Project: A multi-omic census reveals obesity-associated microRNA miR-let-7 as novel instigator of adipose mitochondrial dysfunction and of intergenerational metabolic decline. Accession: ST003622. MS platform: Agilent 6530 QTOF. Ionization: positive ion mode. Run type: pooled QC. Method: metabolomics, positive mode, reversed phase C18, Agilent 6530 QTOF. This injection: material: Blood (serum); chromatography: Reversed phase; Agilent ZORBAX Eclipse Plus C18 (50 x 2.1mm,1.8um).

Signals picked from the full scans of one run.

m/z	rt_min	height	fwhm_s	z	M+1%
236.939	2.94	1.1e3	2	-	-
117.935	2.94	6.3e2	30	-	-
139.049	2.94	4.9e2	5	-	-
186.074	2.95	1.6e3	26	-	-
245.149	2.95	1.1e3	14	-	-
182.084	2.95	1.0e3	2	-	-
197.997	2.95	8.7e2	3	-	-
441.299	2.95	8.1e2	5	-	-
321.142	2.95	3.3e2	5	-	-
156.043	2.95	1.6e3	1	-	-
163.061	2.95	8.2e2	12	-	-
257.972	2.95	7.7e2	5	-	-
156.969	2.96	1.1e3	16	-	-
200.995	2.96	9.5e2	7	-	-
223.104	2.96	4.9e2	2	-	-
177.955	2.96	4.7e2	3	-	-
135.002	2.96	4.5e2	2	-	-
207.985	2.97	1.7e3	29	-	-
418.189	2.97	1.2e3	2	-	-
137.059	2.97	4.6e2	13	-	-
166.959	2.97	4.5e2	6	-	-
100.934	2.97	8.0e2	42	-	-
183.098	2.97	7.0e2	3	-	-
193.928	2.98	1.1e3	14	-	-
174.033	2.98	9.1e2	4	-	-
247.943	2.98	5.9e2	12	-	-
330.115	2.98	4.8e2	5	-	-
217.154	2.99	1.5e3	6	-	-
212.003	2.99	8.3e2	2	-	-
204.123	2.99	7.7e2	8	-	-
111.063	2.99	6.2e2	5	-	-
159.095	2.99	6.1e2	4	-	-
187.144	2.99	5.0e2	4	-	-
196.998	2.99	4.9e2	6	-	-
104.070	2.99	4.5e2	14	-	-
122.241	2.99	2.9e2	5	-	-
99.973	2.99	6.5e2	4	-	-
261.996	2.99	3.9e2	6	-	-
95.972	3.00	4.6e2	8	-	-
69.993	3.00	4.3e2	7	-	-
124.963	3.00	3.9e2	6	-	-
717.120	3.00	3.9e2	6	-	-
197.999	3.02	1.0e3	6	-	-
171.991	3.02	1.0e3	8	-	-
100.157	3.02	8.9e2	4	-	-
348.163	3.02	7.4e2	5	-	-
340.159	3.04	1.4e3	8	-	-
212.000	3.04	1.4e3	4	-	-
200.997	3.04	9.9e2	19	-	-
133.100	3.04	9.2e2	14	-	-
56.943	3.04	8.7e2	35	-	-
174.962	3.04	8.5e2	6	-	-
85.029	3.04	8.2e2	10	-	-
126.986	3.04	6.2e2	14	-	-
925.019	3.04	5.2e2	9	-	-
221.088	3.04	4.9e2	5	-	-
168.120	3.04	3.9e2	4	-	-
251.027	3.04	3.7e2	5	-	-
192.971	3.04	3.2e2	9	-	-
253.024	3.05	1.6e3	6	-	-
183.987	3.05	1.5e3	73	-	-
143.959	3.05	1.2e3	59	-	-
441.295	3.05	1.1e3	38	-	-
184.053	3.05	1.1e3	6	-	-
204.120	3.05	6.9e2	2	-	-
278.026	3.05	6.3e2	3	-	-
199.095	3.05	5.5e2	5	-	-
200.049	3.05	5.0e2	6	-	-
361.134	3.05	4.9e2	4	-	-
65.019	3.05	4.5e2	13	-	-
217.105	3.05	6.8e2	4	-	-
137.969	3.05	6.5e2	5	-	-
155.971	3.05	6.3e2	11	-	-
695.144	3.05	5.7e2	6	-	-
264.074	3.05	5.0e2	7	-	-
144.035	3.06	1.6e3	5	-	-
171.994	3.06	1.2e3	11	-	-
199.990	3.06	1.2e3	20	-	-
115.038	3.06	6.7e2	2	-	-
257.971	3.06	8.7e2	4	-	-
158.104	3.06	6.6e2	2	-	-
83.059	3.06	4.6e2	11	-	-
140.992	3.07	8.9e2	4	-	-
64.083	3.07	4.4e2	4	-	-
123.057	3.07	1.3e3	12	-	-
89.939	3.07	6.5e2	2	-	-
177.956	3.07	4.4e2	3	-	-
146.073	3.08	1.6e3	27	-	-
280.995	3.08	5.9e2	6	-	-
196.995	3.08	4.9e2	5	-	-
258.888	3.08	4.0e2	2	-	-
259.955	3.08	3.5e2	2	-	-
124.087	3.09	1.6e3	89	-	-
122.139	3.09	9.8e2	5	-	-
100.187	3.09	5.8e2	4	-	-
89.610	3.09	2.9e2	3	-	-
257.967	3.09	1.1e3	6	-	-
108.961	3.09	1.0e3	21	-	-
732.097	3.09	2.8e2	2	-	-
147.074	3.10	8.9e2	4	-	-
117.935	3.10	7.7e2	19	-	-
236.940	3.12	1.3e3	12	-	-
197.996	3.12	1.2e3	44	-	-
287.890	3.12	5.6e2	6	-	-
155.977	3.12	5.4e2	4	-	-
90.979	3.12	5.1e2	4	-	-
80.945	3.12	4.8e2	11	-	-
150.056	3.12	4.5e2	4	-	-
249.109	3.12	4.1e2	7	-	-
234.952	3.12	9.9e2	5	-	-
208.943	3.12	7.9e2	7	-	-
109.944	3.12	6.3e2	5	-	-
100.932	3.12	5.7e2	4	-	-
147.109	3.12	5.5e2	5	-	-
168.917	3.12	5.2e2	3	-	-
209.974	3.12	5.0e2	4	-	-
748.034	3.12	3.6e2	3	-	-
135.000	3.12	3.5e2	4	-	-
323.066	3.13	1.2e3	4	-	-
128.069	3.13	1.1e3	54	-	-
82.024	3.13	1.0e3	5	-	-
64.081	3.13	5.0e2	4	-	-
177.959	3.13	4.1e2	4	-	-
207.985	3.15	1.7e3	51	-	-
123.055	3.15	8.6e2	4	-	-
142.085	3.15	7.1e2	4	-	-
115.078	3.15	5.7e2	5	-	-
154.084	3.16	5.9e2	4	-	-
162.113	3.16	5.7e2	8	-	-
204.120	3.16	5.4e2	6	-	-
149.948	3.16	4.4e2	3	-	-
127.038	3.16	1.0e3	13	-	-
174.957	3.16	9.8e2	8	-	-
123.063	3.16	7.7e2	3	-	-
217.107	3.16	7.3e2	3	-	-
95.951	3.16	4.3e2	5	-	-
457.275	3.16	3.2e2	6	-	-
156.969	3.17	8.5e2	5	-	-
195.121	3.17	5.1e2	4	-	-
141.067	3.17	5.0e2	5	-	-
186.970	3.18	1.0e3	5	-	-
139.048	3.18	5.5e2	5	-	-
89.939	3.18	3.3e2	2	-	-
139.052	3.18	7.9e2	9	-	-
109.949	3.18	6.6e2	6	-	-
420.316	3.18	6.6e2	5	-	-
67.935	3.18	4.4e2	5	-	-
194.956	3.18	4.1e2	3	-	-
259.958	3.18	3.8e2	6	-	-
180.990	3.19	1.7e3	106	-	-
143.993	3.19	1.2e3	17	-	-
138.965	3.19	1.0e3	24	-	-
171.993	3.19	9.2e2	10	-	-
256.008	3.19	8.5e2	2	-	-
287.885	3.19	7.8e2	5	-	-
247.944	3.19	6.3e2	33	-	-
168.920	3.19	3.2e2	4	-	-
234.027	3.20	1.4e3	4	-	-
234.947	3.20	8.6e2	7	-	-
163.061	3.20	4.5e2	5	-	-
135.058	3.20	3.3e2	3	-	-
127.037	3.20	9.0e2	4	-	-
112.006	3.20	4.8e2	2	-	-
127.071	3.20	4.8e2	4	-	-
174.036	3.21	4.7e2	4	-	-
695.137	3.21	4.5e2	5	-	-
279.007	3.21	4.3e2	11	-	-
88.074	3.21	3.8e2	4	-	-
173.957	3.21	3.7e2	6	-	-
143.958	3.21	1.1e3	47	-	-
90.976	3.21	5.7e2	5	-	-
185.986	3.21	5.3e2	28	-	-
264.080	3.21	5.3e2	17	-	-
186.077	3.24	9.6e2	6	-	-
130.526	3.24	5.7e2	4	-	-
119.092	3.24	3.5e2	4	-	-
294.016	3.24	8.7e2	6	-	-
185.035	3.24	7.6e2	5	-	-
147.076	3.24	7.6e2	21	-	-
925.009	3.24	5.4e2	5	-	-
155.971	3.24	4.7e2	5	-	-
130.045	3.25	1.5e3	47	-	-
142.053	3.25	1.3e3	14	-	-
91.505	3.25	1.2e3	10	-	-
177.102	3.25	1.2e3	14	-	-
208.946	3.25	9.8e2	13	-	-
156.973	3.25	6.8e2	6	-	-
183.095	3.25	6.5e2	11	-	-
55.936	3.25	4.6e2	21	-	-
109.076	3.27	1.5e3	74	-	-
236.938	3.27	1.3e3	8	-	-
208.941	3.27	1.0e3	9	-	-
340.159	3.27	9.4e2	8	-	-
88.982	3.27	9.0e2	9	-	-
328.087	3.27	7.8e2	3	-	-
285.078	3.27	7.2e2	4	-	-
111.011	3.27	7.2e2	6	-	-
191.083	3.27	6.2e2	6	-	-
104.009	3.27	5.3e2	17	-	-
152.960	3.27	4.2e2	6	-	-
